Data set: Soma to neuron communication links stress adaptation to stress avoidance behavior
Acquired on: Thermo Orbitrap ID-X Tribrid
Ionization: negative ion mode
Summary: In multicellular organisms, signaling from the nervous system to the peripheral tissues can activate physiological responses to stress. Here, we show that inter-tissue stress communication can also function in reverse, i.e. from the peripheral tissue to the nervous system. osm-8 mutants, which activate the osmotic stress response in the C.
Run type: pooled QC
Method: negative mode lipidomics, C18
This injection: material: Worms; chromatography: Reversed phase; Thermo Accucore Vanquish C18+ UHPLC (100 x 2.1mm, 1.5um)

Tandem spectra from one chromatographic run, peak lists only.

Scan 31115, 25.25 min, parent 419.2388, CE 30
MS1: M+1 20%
> 20 %:
57.481, 59.014, 59.746, 61.989, 65.382, 255.234

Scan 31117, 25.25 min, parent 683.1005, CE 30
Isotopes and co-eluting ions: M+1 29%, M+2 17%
> 20 %:
119.947, 143.993, 146.966, 158.976, 173.025
5–20 %:
100.934, 121.030, 203.033, 267.234, 622.587

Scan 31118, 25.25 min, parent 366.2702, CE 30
> 20 %:
119.947, 121.030, 203.032, 284.266
5–20 %:
61.988, 74.042, 118.156, 143.992

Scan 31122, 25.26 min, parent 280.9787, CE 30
> 20 %:
91.090, 116.972, 165.143, 253.945

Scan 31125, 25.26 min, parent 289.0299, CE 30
> 20 %:
59.014
5–20 %:
60.017, 204.974, 228.976
≤ 5 %:
229.982

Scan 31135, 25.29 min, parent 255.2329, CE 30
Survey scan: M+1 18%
> 20 %:
255.233
≤ 5 %:
102.003

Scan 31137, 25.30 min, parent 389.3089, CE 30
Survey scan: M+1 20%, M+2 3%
> 20 %:
59.014
5–20 %:
143.991

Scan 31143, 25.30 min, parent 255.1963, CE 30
> 20 %:
255.233

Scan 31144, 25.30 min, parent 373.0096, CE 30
> 20 %:
59.014, 61.988, 114.130, 127.001, 141.017, 159.848

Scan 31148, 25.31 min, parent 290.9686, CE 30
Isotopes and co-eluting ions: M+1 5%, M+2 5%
> 20 %:
61.988
5–20 %:
59.014, 127.001, 141.017, 217.185

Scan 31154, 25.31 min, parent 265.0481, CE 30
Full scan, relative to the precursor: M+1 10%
> 20 %:
121.029
5–20 %:
102.704, 118.245, 156.778

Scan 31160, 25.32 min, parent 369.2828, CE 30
> 20 %:
59.014, 61.988, 65.056, 99.009, 141.016, 146.966, 287.993, 369.283

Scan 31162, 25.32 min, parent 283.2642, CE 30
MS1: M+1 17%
> 20 %:
283.264
≤ 5 %:
283.347

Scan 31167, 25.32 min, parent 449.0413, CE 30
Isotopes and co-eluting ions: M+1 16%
> 20 %:
121.029, 141.017, 203.032
5–20 %:
119.932

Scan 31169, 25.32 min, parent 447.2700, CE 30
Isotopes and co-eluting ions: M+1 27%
> 20 %:
56.919, 83.023, 118.970, 119.947, 141.017, 283.266, 365.268

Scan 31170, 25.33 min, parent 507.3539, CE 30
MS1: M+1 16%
> 20 %:
59.014, 61.988, 146.966, 447.333

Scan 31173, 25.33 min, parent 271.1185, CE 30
> 20 %:
71.630, 77.135, 77.467, 88.011

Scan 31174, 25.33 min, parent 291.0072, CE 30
> 20 %:
61.988
5–20 %:
59.014, 82.895, 84.908, 127.001, 141.017, 220.816

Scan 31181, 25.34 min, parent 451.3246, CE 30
> 20 %:
121.029
5–20 %:
61.988, 141.018, 146.966, 181.181, 206.008, 208.922, 232.931, 288.031, 411.844

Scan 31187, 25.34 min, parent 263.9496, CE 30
> 20 %:
84.634, 93.960, 96.374, 100.167

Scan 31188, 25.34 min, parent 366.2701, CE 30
> 20 %:
119.947, 121.030, 203.033, 284.269
5–20 %:
76.964, 141.017, 318.169, 352.719

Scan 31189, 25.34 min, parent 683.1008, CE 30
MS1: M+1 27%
> 20 %:
87.215, 90.432, 105.265, 164.926, 245.653, 262.931

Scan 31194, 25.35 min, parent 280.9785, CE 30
> 20 %:
116.972, 155.050

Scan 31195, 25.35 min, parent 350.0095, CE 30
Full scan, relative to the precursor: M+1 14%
> 20 %:
59.014, 121.030
5–20 %:
56.077, 71.732, 76.818

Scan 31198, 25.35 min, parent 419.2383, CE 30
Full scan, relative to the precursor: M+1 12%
> 20 %:
59.014, 94.072, 105.085, 108.065, 141.017, 164.993, 184.099, 255.232, 337.237

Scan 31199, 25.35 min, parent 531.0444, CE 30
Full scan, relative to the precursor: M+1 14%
> 20 %:
121.029, 141.017, 145.893, 203.033, 333.022, 396.331

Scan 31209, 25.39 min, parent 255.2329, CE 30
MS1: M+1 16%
> 20 %:
255.233
≤ 5 %:
255.204

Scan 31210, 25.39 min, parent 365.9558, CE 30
> 20 %:
119.947, 283.264, 284.269
5–20 %:
59.014, 121.030, 283.301

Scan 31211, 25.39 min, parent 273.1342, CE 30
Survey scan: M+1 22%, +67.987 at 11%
> 20 %:
72.245, 107.808, 201.541, 273.137

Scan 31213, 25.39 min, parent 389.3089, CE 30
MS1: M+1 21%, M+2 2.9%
> 20 %:
59.014
5–20 %:
143.991

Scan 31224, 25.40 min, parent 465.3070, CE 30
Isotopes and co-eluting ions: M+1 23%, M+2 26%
> 20 %:
59.014
5–20 %:
83.581, 112.285, 257.449, 301.323, 405.289

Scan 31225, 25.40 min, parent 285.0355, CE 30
> 20 %:
121.029, 203.033
5–20 %:
59.014, 141.017
≤ 5 %:
125.051, 199.951

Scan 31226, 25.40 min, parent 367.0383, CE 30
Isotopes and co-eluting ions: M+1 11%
> 20 %:
121.029, 203.032, 284.268
5–20 %:
141.017

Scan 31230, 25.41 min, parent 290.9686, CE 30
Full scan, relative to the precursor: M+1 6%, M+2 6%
> 20 %:
59.014, 61.988
5–20 %:
52.031, 69.894, 127.001, 141.017, 168.983, 229.014

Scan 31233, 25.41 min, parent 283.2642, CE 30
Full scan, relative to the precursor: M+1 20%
> 20 %:
283.264
≤ 5 %:
283.183, 283.198, 283.330, 283.346

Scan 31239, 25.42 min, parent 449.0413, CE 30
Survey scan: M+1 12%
> 20 %:
121.030, 141.017, 203.032
5–20 %:
134.896, 244.021, 306.156, 314.028, 348.665, 407.211

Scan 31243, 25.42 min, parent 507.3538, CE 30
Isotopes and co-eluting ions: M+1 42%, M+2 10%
> 20 %:
59.014, 107.210, 212.489, 338.513

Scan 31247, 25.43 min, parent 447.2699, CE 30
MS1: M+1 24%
> 20 %:
59.014, 119.947, 141.017, 143.991, 283.266, 365.267, 405.278

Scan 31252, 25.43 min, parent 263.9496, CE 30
> 20 %:
52.779, 56.041, 80.417, 90.660

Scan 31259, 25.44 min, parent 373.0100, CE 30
> 20 %:
59.014, 61.988, 63.930, 74.089, 127.001, 141.017, 185.016

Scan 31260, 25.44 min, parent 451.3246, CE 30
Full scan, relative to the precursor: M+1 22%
> 20 %:
121.029
5–20 %:
61.988, 128.842, 141.017, 146.965, 198.825, 206.007, 352.886

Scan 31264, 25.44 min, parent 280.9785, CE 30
> 20 %:
116.972
5–20 %:
205.078

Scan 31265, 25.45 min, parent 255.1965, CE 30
> 20 %:
255.233
≤ 5 %:
255.205

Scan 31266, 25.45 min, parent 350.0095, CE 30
> 20 %:
59.014, 121.029
5–20 %:
67.966, 94.987

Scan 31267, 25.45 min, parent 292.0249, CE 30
> 20 %:
59.014, 61.988, 72.991, 87.055, 125.942, 193.160, 213.883, 219.821, 248.203
5–20 %:
131.989

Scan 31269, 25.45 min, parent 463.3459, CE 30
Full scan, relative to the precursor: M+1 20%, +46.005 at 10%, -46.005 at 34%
> 20 %:
59.014, 283.265
5–20 %:
312.484, 353.142

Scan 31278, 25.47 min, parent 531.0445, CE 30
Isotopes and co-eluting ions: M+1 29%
> 20 %:
121.029, 141.017, 203.032
5–20 %:
59.014, 61.988, 119.947, 121.944, 143.992, 146.966
≤ 5 %:
158.976

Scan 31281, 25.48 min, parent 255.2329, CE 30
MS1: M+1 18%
> 20 %:
255.233
≤ 5 %:
153.126

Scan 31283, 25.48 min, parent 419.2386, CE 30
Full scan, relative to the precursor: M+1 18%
> 20 %:
59.014, 141.017, 255.233, 337.235, 362.102, 381.027, 395.048, 397.370

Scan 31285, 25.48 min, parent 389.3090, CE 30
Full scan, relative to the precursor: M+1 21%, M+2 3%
> 20 %:
59.014
5–20 %:
143.991

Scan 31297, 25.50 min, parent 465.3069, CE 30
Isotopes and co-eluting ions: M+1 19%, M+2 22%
> 20 %:
59.014, 61.988, 405.286
5–20 %:
229.137

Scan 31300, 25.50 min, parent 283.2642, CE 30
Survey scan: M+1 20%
> 20 %:
283.264
≤ 5 %:
283.347

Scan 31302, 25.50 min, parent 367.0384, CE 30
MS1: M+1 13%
> 20 %:
121.029, 203.033
5–20 %:
59.014, 139.071, 141.017, 283.024, 284.269

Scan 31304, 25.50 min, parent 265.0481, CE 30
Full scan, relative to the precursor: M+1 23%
> 20 %:
121.029
5–20 %:
67.582, 128.438

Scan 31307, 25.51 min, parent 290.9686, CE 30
> 20 %:
61.988, 127.002
5–20 %:
59.014, 184.956

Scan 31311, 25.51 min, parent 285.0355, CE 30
> 20 %:
59.014, 121.029, 203.033
5–20 %:
141.017
≤ 5 %:
227.193

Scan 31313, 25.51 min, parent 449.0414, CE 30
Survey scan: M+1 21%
> 20 %:
121.030, 141.017, 203.033
5–20 %:
65.921, 155.057

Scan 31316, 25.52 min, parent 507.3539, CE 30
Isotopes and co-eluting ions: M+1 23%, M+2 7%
> 20 %:
59.014, 67.607, 80.159, 295.429, 447.332, 454.417

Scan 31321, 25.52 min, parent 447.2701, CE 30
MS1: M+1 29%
> 20 %:
118.970, 119.947, 141.018, 279.013, 283.267, 365.269

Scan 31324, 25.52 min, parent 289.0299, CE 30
> 20 %:
59.014
5–20 %:
60.017, 61.988, 204.974, 228.976
